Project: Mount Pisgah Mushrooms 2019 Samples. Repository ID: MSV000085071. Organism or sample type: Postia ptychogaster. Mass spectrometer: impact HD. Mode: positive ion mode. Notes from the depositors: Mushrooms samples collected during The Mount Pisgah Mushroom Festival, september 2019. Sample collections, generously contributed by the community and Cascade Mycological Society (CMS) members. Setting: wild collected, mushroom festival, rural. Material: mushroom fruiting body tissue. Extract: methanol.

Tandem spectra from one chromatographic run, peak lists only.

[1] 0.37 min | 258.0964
70.0328 46
84.0164 55
84.0516 65
86.0678 240
98.9564 159
104.0807 717
112.0247 62
116.0458 159
124.0146 273
124.9753 999
130.0262 111
166.0420 134
184.0545 518
186.0592 44

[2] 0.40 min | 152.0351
98.9454 40
110.0094 379
128.0197 61
135.0065 999
136.0079 112
152.0369 220

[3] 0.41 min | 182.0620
77.0090 94
91.0260 999
94.0023 55
95.0218 363
107.0231 138
112.0145 190
118.0398 92
119.0245 342
121.9991 64
123.0194 352
124.0164 54
136.0523 529
140.0104 40
147.0233 60
180.0451 122
182.0616 50

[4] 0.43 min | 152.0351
79.9933 72
110.0082 313
110.9504 79
134.0237 70
134.9191 54
135.0070 999
136.0093 119
152.0350 256

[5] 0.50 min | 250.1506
100.0128 47
100.0838 54
158.0594 51
170.0975 112
172.1143 90
176.0716 245
214.1269 175
232.1388 999
233.1421 118

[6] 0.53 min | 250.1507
96.9992 57
100.0844 45
158.0611 80
170.0993 60
172.1124 47
176.0714 293
214.1277 277
232.1386 999
233.1422 123

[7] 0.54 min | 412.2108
97.0017 56
176.0726 126
214.1270 239
215.1351 60
232.1388 999
233.1419 205
394.2048 114
412.2107 54

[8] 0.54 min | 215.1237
70.0322 59
72.0500 90
77.0086 64
79.0240 73
84.9304 153
91.0258 78
93.0456 55
95.0218 278
102.9445 40
105.0110 71
107.0238 41
116.0436 92
123.0203 999
128.0421 53
129.0490 59
135.0208 170
136.9996 92
142.0532 52
145.0436 256
145.0776 73
151.0173 694
155.0114 102
157.0802 41
159.0600 77
159.0962 41
167.0163 52
187.1337 46

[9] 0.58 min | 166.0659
77.0083 64
79.0250 62
84.9309 77
91.0262 97
93.0421 115
103.0275 960
104.0309 55
105.0182 85
120.0558 999
121.0605 72

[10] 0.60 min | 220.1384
72.0148 68
84.9994 67
114.0301 70
128.0467 112
129.0519 47
132.0446 77
142.1006 113
146.0596 501
184.1125 294
202.1256 999

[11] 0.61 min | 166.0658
77.0094 72
79.0250 139
84.9304 94
91.0263 106
93.0424 123
103.0275 972
104.0315 43
105.0180 66
120.0560 999
121.0586 65

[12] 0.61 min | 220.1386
72.9981 76
84.9290 44
98.9789 79
100.0472 43
112.9976 71
114.0298 104
120.0555 56
122.9838 93
128.0431 69
132.0421 57
140.9968 47
142.1002 124
146.0585 873
147.0588 79
184.1138 284
202.1257 999
203.1297 94
